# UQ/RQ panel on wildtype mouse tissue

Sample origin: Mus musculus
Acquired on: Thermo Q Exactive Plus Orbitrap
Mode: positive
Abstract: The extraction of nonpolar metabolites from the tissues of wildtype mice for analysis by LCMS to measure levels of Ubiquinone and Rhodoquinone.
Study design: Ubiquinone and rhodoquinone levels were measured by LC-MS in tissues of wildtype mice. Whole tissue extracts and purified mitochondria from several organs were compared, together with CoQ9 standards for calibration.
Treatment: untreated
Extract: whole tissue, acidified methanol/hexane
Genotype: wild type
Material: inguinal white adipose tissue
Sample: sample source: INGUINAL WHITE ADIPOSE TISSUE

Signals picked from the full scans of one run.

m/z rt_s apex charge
620.4 581 4.7e4 -
610.6 581 2.6e4 1
628.5 581 2.5e4 1
766.5 581 2.2e4 -
642.4 581 1.7e4 -
638.6 581 1.4e4 -
657.5 581 1.3e4 -
628.6 581 1.2e4 -
880.8 581 1.1e4 -
665.5 582 3.0e4 1
758.5 582 1.2e4 -
689.5 582 1.1e4 -
614.6 582 4.3e4 -
600.5 582 1.6e4 -
796.5 582 1.3e4 -
716.6 582 1.3e4 -
704.5 582 1.2e4 -
601.5 582 3.1e4 1
604.5 582 2.4e4 -
608.4 582 1.4e4 -
774.6 582 1.3e4 -
687.4 582 1.2e4 -
660.5 582 1.1e4 -
624.5 582 1.0e4 -
652.4 582 2.7e4 1
644.6 582 2.0e4 -
651.4 582 1.8e4 -
668.7 582 1.3e4 -
613.3 582 1.2e4 -
619.4 582 1.1e4 -
761.6 582 2.1e4 -
653.4 582 1.8e4 1
888.8 582 1.6e4 -
900.8 582 1.5e4 -
788.6 582 3.4e4 -
676.4 582 1.7e4 -
782.6 582 1.3e4 -
607.8 582 1.3e4 1
732.5 582 1.1e4 -
806.5 582 1.1e4 -
